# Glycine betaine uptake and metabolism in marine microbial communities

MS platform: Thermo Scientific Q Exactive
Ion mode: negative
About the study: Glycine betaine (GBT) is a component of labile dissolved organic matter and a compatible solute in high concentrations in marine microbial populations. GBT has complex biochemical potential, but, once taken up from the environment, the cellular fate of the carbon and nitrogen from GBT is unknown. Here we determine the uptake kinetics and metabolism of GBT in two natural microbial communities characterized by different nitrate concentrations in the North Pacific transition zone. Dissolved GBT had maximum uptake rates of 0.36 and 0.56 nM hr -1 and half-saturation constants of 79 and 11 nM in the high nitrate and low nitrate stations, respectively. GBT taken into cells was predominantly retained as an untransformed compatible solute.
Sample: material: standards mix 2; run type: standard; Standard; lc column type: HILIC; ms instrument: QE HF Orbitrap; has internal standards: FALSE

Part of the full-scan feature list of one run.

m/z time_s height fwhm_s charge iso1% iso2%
61.9870 5 3.2e7 6 - - -
80.9639 5 1.5e7 4 - - -
83.0238 5 9.4e6 4 - - -
107.0351 5 8.0e6 5 - - -
96.9589 5 4.5e6 4 - - -
68.0129 5 4.4e6 4 - - -
122.0348 5 3.9e6 4 - - -
136.0505 5 3.8e6 5 - - -
131.0352 5 3.0e6 5 - - -
82.0286 5 2.5e6 4 - - -
108.0194 5 2.4e6 3 - - -
95.0239 5 2.3e6 6 - - -
86.0235 5 2.1e6 4 - - -
73.0282 5 1.9e6 4 - - -
117.0180 5 1.8e6 4 - - -
157.0511 5 1.8e6 5 - - -
98.0235 5 1.7e6 4 - - -
171.0668 5 1.5e6 4 - - -
69.0081 5 1.3e6 4 - - -
99.0188 5 1.2e6 6 - - -
99.9246 5 1.1e6 4 - - -
72.9919 5 9.6e5 4 - - -
96.0079 5 9.5e5 4 - - -
85.9984 7 2.2e7 5 - - -
212.0747 8 7.2e7 26 1 11 5
60.0079 9 3.9e6 15 - - -
65.0133 10 2.4e6 4 - - -
91.0290 10 1.7e6 5 - - -
60.9999 10 1.2e6 4 - - -
60.9832 12 1.1e6 11 - - -
61.9870 13 3.6e6 5 - - -
60.9958 15 6.1e6 18 - - -
109.0396 15 2.6e6 12 - - -
92.0242 15 1.3e6 16 - - -
60.9828 16 1.3e6 11 - - -
145.0510 21 1.7e6 6 - - -
148.0506 21 9.3e5 8 - - -
60.9666 22 1.6e6 5 - - -
61.0164 22 1.2e6 4 - - -
106.0399 23 1.9e7 12 - - -
61.0172 24 9.0e5 7 - - -
60.9830 26 1.3e6 18 - - -
61.9870 27 2.8e6 9 - - -
94.9794 27 2.0e6 24 - - -
82.0398 28 1.2e6 4 - - -
60.9667 29 1.1e6 22 - - -
61.0166 29 1.0e6 8 - - -
94.9794 34 2.1e6 10 - - -
60.9879 36 6.2e6 107 - - -
61.0006 36 1.3e6 43 - - -
132.0557 38 2.1e6 6 - - -
121.0508 38 1.1e6 5 - - -
82.0398 44 1.3e6 10 - - -
60.9826 44 9.2e5 7 - - -
60.9957 49 6.1e6 42 - - -
132.0557 50 2.2e6 4 - - -
94.9794 50 2.2e6 12 - - -
82.0398 50 1.5e6 4 - - -
120.0556 50 1.3e6 4 - - -
145.0510 50 1.3e6 4 - - -
92.0242 50 1.2e6 4 - - -
130.0400 50 1.1e6 4 - - -
105.0446 50 1.0e6 4 - - -
171.0669 50 9.1e5 4 - - -
133.0510 50 8.7e5 4 - - -
61.9870 57 2.5e6 7 - - -
60.9830 61 1.3e6 18 - - -
65.0133 61 1.2e6 10 - - -
61.9870 63 2.4e6 7 - - -
61.9870 68 2.6e6 11 - - -
94.9794 68 2.3e6 40 - - -
255.2330 68 1.7e6 446 - - -
106.0399 70 1.9e7 7 1 6 -
107.0352 70 3.9e6 7 - - -
83.0239 70 3.5e6 7 - - -
109.0396 70 2.7e6 7 - - -
91.0290 70 2.2e6 17 - - -
82.0398 70 2.0e6 4 - - -
145.0510 70 1.7e6 4 - - -
65.0133 70 1.7e6 4 - - -
120.0556 70 1.3e6 17 - - -
136.0506 70 1.1e6 4 - - -
121.0508 70 1.1e6 17 - - -
163.0617 70 9.8e5 4 - - -
68.0130 70 9.3e5 4 - - -
148.0507 70 8.7e5 8 - - -
106.0399 77 1.9e7 3 - - -
107.0352 77 3.4e6 3 - - -
109.0396 77 2.5e6 4 - - -
132.0557 77 2.5e6 4 - - -
91.0290 77 2.1e6 4 - - -
120.0556 77 1.6e6 4 - - -
145.0510 77 1.3e6 3 - - -
65.0133 77 1.3e6 5 - - -
82.0398 77 1.2e6 6 - - -
121.0508 77 1.1e6 3 - - -
92.0242 77 1.1e6 5 - - -
105.0447 77 1.0e6 4 - - -
171.0668 77 9.9e5 4 - - -
118.0400 77 9.8e5 7 - - -
136.0506 77 9.0e5 4 - - -
60.9830 78 1.2e6 11 - - -
61.9870 79 2.6e6 27 - - -
60.9958 80 6.1e6 53 - - -
82.0398 81 2.1e6 4 - - -
91.0290 81 2.0e6 4 - - -
65.0133 81 1.9e6 4 - - -
92.0242 81 1.6e6 4 - - -
145.0510 81 1.5e6 4 - - -
82.0286 81 9.3e5 4 - - -
163.0617 81 9.1e5 3 - - -
106.0399 86 1.6e7 5 1 6 -
83.0239 86 3.2e6 5 - - -
107.0352 86 2.7e6 5 - - -
109.0396 86 2.3e6 5 - - -
65.0133 86 2.1e6 5 - - -
82.0398 86 1.9e6 5 - - -
92.0242 86 1.5e6 5 - - -
60.9830 86 1.2e6 4 - - -
145.0510 86 1.1e6 5 - - -
68.0130 86 1.0e6 5 - - -
132.0557 87 1.7e6 5 - - -
120.0556 87 1.1e6 5 - - -
105.0447 87 9.7e5 5 - - -
283.2644 90 1.4e6 446 - - -
61.0004 90 1.3e6 6 - - -
249.9767 90 1.1e6 410 - - -
60.9667 93 1.2e6 11 - - -
60.9834 96 1.1e6 10 - - -
60.9667 100 1.1e6 8 - - -
144.9638 101 1.3e6 6 - - -
94.9794 105 2.4e6 15 - - -
60.9830 105 1.3e6 24 - - -
61.0008 105 1.1e6 11 - - -
61.9870 107 2.6e6 54 - - -
293.1761 109 1.1e6 8 1 21 -
106.0399 110 1.2e7 4 1 5 -
107.0352 110 2.3e6 5 - - -
83.0239 110 2.2e6 8 - - -
109.0396 110 1.5e6 6 - - -
132.0557 110 1.5e6 4 - - -
91.0290 110 1.3e6 6 - - -
120.0556 110 8.7e5 6 - - -
82.0398 111 1.3e6 7 - - -
116.9274 112 3.1e6 15 - - -
333.1921 112 1.4e6 6 1 14 -
166.0535 114 1.2e6 572 - - -
157.1225 118 3.7e6 7 1 12 -
106.0399 119 1.1e7 9 - - -
92.0242 119 9.5e5 7 - - -
60.9667 120 1.1e6 8 - - -
83.0239 122 3.3e6 4 - - -
107.0352 122 2.2e6 8 - - -
82.0398 122 1.6e6 6 - - -
61.0004 122 1.5e6 75 - - -
65.0133 122 9.9e5 7 - - -
145.0510 122 9.6e5 8 - - -
143.1068 123 1.3e6 11 - - -
132.0557 123 1.3e6 9 - - -
231.0872 124 1.3e6 6 - - -
60.9830 124 1.4e6 8 - - -
200.9625 124 1.2e6 5 - - -
287.1192 125 4.5e6 7 1 24 -
116.9274 125 2.8e6 35 - - -
135.0077 128 2.1e7 7 1 9 1
181.0500 128 1.6e7 7 1 10 -
60.9880 128 6.1e6 9 - - -
91.0177 128 1.1e6 7 - - -
93.0333 129 1.1e6 3 - - -
60.9834 130 1.2e6 7 - - -
106.0399 131 2.0e7 4 1 5 -
270.0266 131 9.7e6 6 1 11 8
83.0239 131 3.2e6 5 - - -
109.0396 131 2.9e6 4 - - -
132.0557 131 2.4e6 3 - - -
82.0398 131 2.2e6 4 - - -
65.0133 131 1.8e6 4 - - -
145.0510 131 1.7e6 4 - - -
92.0242 131 1.6e6 4 - - -
120.0556 131 1.3e6 4 - - -
140.9676 131 1.2e6 6 - - -
61.0010 131 1.0e6 7 - - -
136.0506 131 9.8e5 4 - - -
133.0509 131 9.7e5 4 - - -
163.0617 131 9.4e5 6 - - -
121.0508 131 9.0e5 6 - - -
105.0447 131 8.8e5 4 - - -
137.0234 132 6.8e6 6 1 8 -
93.0334 132 2.3e6 6 1 8 -
273.1037 132 1.4e6 11 1 19 -
163.0756 134 3.2e6 7 1 12 -
107.0491 136 5.0e6 10 1 8 -
94.9794 136 2.5e6 54 - - -
289.0985 136 2.2e6 11 1 22 -
132.0557 138 1.1e6 4 - - -
60.9918 140 6.4e8 157 - - -
60.9957 142 6.2e6 17 - - -
115.0753 142 3.7e6 6 1 7 -
73.0283 142 9.2e5 7 - - -
144.0445 146 8.9e6 10 1 9 -
61.9952 148 9.9e6 157 - - -
60.9879 149 6.2e6 16 - - -
145.0860 149 2.7e6 6 1 7 -
322.0392 151 1.4e6 8 1 14 -
60.9831 152 1.2e6 27 - - -
161.0811 153 2.5e6 7 1 11 -
60.9667 153 1.2e6 5 - - -
99.0076 154 3.8e7 7 1 4 1
145.0497 154 2.8e7 7 1 7 1
61.0166 154 1.2e6 4 - - -
65.0133 157 1.4e6 11 - - -
106.0399 159 1.8e7 5 1 5 -
101.0232 159 1.0e7 8 1 5 -
101.0596 159 7.1e6 4 1 6 -
91.0209 159 4.8e6 5 - - -
107.0352 159 3.1e6 8 - - -
109.0396 159 2.3e6 8 - - -
83.0239 159 2.1e6 11 - - -
132.0557 159 1.8e6 8 - - -
82.0398 159 1.7e6 6 - - -
91.0290 159 1.6e6 6 - - -
92.0242 159 1.2e6 7 - - -
120.0556 159 1.0e6 8 - - -
123.0110 160 1.1e8 5 1 3 4
131.0703 160 5.6e7 4 1 6 -
121.0284 160 2.7e7 4 1 7 -
103.0389 160 1.7e7 5 1 5 4
147.0653 160 1.4e7 4 1 6 -
85.0283 160 4.4e6 4 - - -
79.9561 160 3.7e6 4 - - -
189.0763 160 1.7e6 5 - - -
171.0660 160 1.1e6 5 - - -
303.1142 160 9.9e5 4 - - -
269.0137 160 9.8e5 4 - - -
131.0339 161 1.0e7 4 1 6 -
117.0546 163 1.6e6 9 - - -
87.0439 165 1.2e6 26 - - -
62.9961 168 7.2e6 269 - - -
80.9640 169 1.7e6 44 - - -
142.9634 169 9.1e5 22 - - -
204.1237 170 1.1e7 26 1 13 -
140.9676 171 9.3e6 23 - - -
61.0005 172 1.3e6 26 - - -
106.0399 173 5.6e6 5 - - -
83.0239 173 2.0e6 6 - - -
109.0396 173 1.4e6 4 - - -
107.0351 173 1.3e6 6 - - -
337.9063 175 1.0e6 64 - - -
60.9838 176 9.2e5 16 - - -
61.9870 178 2.1e6 18 - - -
60.9879 179 6.5e6 61 - - -
106.0399 179 6.1e6 4 - - -
107.0352 179 1.8e6 4 - - -
83.0239 179 1.6e6 8 - - -
109.0396 179 1.1e6 6 - - -
60.9667 180 1.7e6 8 - - -
60.9830 180 1.3e6 22 - - -
61.0165 180 1.0e6 8 - - -
94.9794 181 2.5e6 21 - - -
116.9274 184 2.1e6 16 - - -
61.0010 187 1.3e6 11 - - -
60.9832 187 1.2e6 17 - - -
106.0399 190 4.7e6 4 - - -
60.9836 190 1.3e6 11 - - -
107.0352 190 1.1e6 4 - - -
61.0004 192 1.4e6 26 - - -
134.0462 192 1.0e7 36 - - -
61.9870 193 2.2e6 7 - - -
296.0824 196 9.2e5 36 - - -
60.9830 199 1.3e6 15 - - -
108.0205 200 1.5e6 12 - - -
75.0075 202 1.5e6 380 - - -
152.0106 202 1.1e6 24 - - -
153.0184 202 1.5e7 24 1 8 1
106.0399 202 5.4e6 5 - - -
107.0352 202 1.3e6 4 - - -
109.0284 203 1.7e6 24 - - -
109.0396 203 1.0e6 4 - - -
61.0006 205 1.4e6 13 - - -
125.0346 207 3.8e6 18 - - -
60.9667 207 1.5e6 6 - - -
108.0205 208 1.4e6 10 - - -
122.0236 212 1.7e6 61 1 11 -
60.9831 213 1.2e6 18 - - -
108.9953 220 1.8e7 19 1 2 5
61.9951 220 1.0e7 68 - - -
79.9561 220 1.1e6 18 - - -
61.0008 224 1.3e6 6 - - -
226.8301 227 2.1e6 14 - - -
316.7392 227 2.1e6 24 - - -
60.9918 227 6.4e8 68 - - -
73.0283 227 2.1e6 7 - - -
115.0389 227 1.0e6 16 - - -
126.9039 228 6.2e7 15 - - -
188.9048 228 1.6e6 14 - - -
318.7374 228 9.8e5 24 - - -
61.9870 229 2.9e6 34 - - -
61.9953 232 9.1e6 4 - - -
60.9879 232 6.6e6 54 - - -
60.9831 232 1.4e6 13 - - -
106.0399 234 3.2e6 6 - - -
275.9752 234 2.1e6 16 1 7 -
61.9870 235 8.7e6 10 - - -
61.0003 238 1.3e6 16 - - -
60.9667 239 1.8e6 12 - - -
148.0619 240 1.3e7 21 1 8 -
106.0399 240 7.6e6 4 - - -
107.0352 240 1.3e6 4 - - -
61.0165 241 1.4e6 10 - - -
164.1073 246 1.5e6 16 1 16 -
60.9957 247 5.9e6 37 - - -
61.0005 250 1.2e6 29 - - -
111.0189 252 4.9e6 14 - - -
166.0172 255 2.7e7 19 1 4 5
73.0283 255 1.2e7 22 - - -
250.0946 257 8.8e5 26 1 18 -
106.0399 258 6.6e6 4 1 4 -
83.0239 258 1.5e6 6 - - -
107.0352 258 1.5e6 4 - - -
132.0557 258 9.9e5 4 - - -
109.0396 258 9.4e5 5 - - -
60.9668 259 1.7e6 5 - - -
134.0462 264 7.5e6 27 - - -
60.9829 264 1.3e6 9 - - -
60.9831 270 1.4e6 6 - - -
60.9667 272 1.6e6 8 - - -
106.0399 274 6.3e6 8 - - -
107.0352 274 1.3e6 7 - - -
132.0557 275 9.9e5 11 - - -
94.9794 277 3.5e6 94 - - -
61.0004 278 1.3e6 22 - - -
83.0239 279 2.5e6 4 - - -
109.0396 279 1.2e6 4 - - -
60.9667 279 1.2e6 4 - - -
135.0302 282 3.1e6 12 - - -
106.0399 283 8.5e6 4 - - -
107.0352 283 2.0e6 4 - - -
103.0389 285 9.3e6 28 - - -
60.9958 285 6.1e6 18 - - -
60.9832 286 1.3e6 14 - - -
61.9870 288 2.4e6 12 - - -
60.9814 290 1.0e6 4 - - -
60.9829 294 1.1e6 4 - - -
102.0266 295 2.4e6 18 - - -
60.9832 296 1.2e6 8 - - -
60.9667 298 1.5e6 5 - - -
61.0165 298 1.1e6 8 - - -
106.0399 302 1.7e7 4 1 4 -
107.0351 302 3.6e6 4 - - -
132.0557 302 2.3e6 4 - - -
109.0396 302 1.8e6 4 - - -
83.0239 302 1.8e6 9 - - -
91.0290 302 1.7e6 4 - - -
145.0510 302 1.2e6 5 - - -
120.0556 302 1.2e6 3 - - -
92.0242 302 9.0e5 4 - - -
105.0446 302 9.0e5 4 - - -
82.0398 302 8.7e5 5 - - -
60.9826 306 1.2e6 5 - - -
106.0399 307 8.5e6 4 - - -
107.0352 307 1.8e6 5 - - -
132.0557 307 1.2e6 4 - - -
109.0396 307 1.1e6 4 - - -
91.0290 307 9.4e5 4 - - -
60.9879 308 6.2e6 24 - - -
61.9870 308 2.4e6 23 - - -
61.0004 308 1.4e6 24 - - -
60.9837 313 1.1e6 9 - - -
106.0399 315 6.5e6 5 - - -
107.0351 315 1.4e6 6 - - -
82.0398 315 9.6e5 5 - - -
91.0290 315 8.8e5 5 - - -
61.0005 316 1.3e6 13 - - -
266.0896 318 1.1e6 24 - - -
134.0462 320 1.6e7 28 1 5 -
60.9958 321 6.4e6 33 - - -
60.9828 323 1.3e6 7 - - -
60.9879 325 6.5e6 60 - - -
122.0236 326 2.6e6 15 - - -
60.9838 331 1.2e6 10 - - -
83.0239 332 1.7e6 4 - - -
106.0399 333 8.8e6 4 - - -
107.0351 333 2.0e6 4 - - -
132.0557 333 1.4e6 11 - - -
109.0397 333 1.0e6 5 - - -
61.0004 334 1.3e6 25 - - -
122.0237 336 2.7e6 31 - - -
60.9829 337 1.3e6 14 - - -
100.0393 337 1.0e6 61 - - -
60.9832 341 1.4e6 17 - - -
106.0399 347 8.2e6 4 1 5 -
109.0396 347 1.3e6 4 - - -
61.9871 348 2.4e6 90 - - -
107.0351 348 1.8e6 5 - - -
172.0067 349 1.4e7 18 1 7 -
61.0005 349 1.3e6 9 - - -
80.9640 349 1.1e6 122 - - -
61.0167 350 1.4e6 10 - - -
65.0133 356 9.8e5 6 - - -
60.9667 357 1.6e6 4 - - -
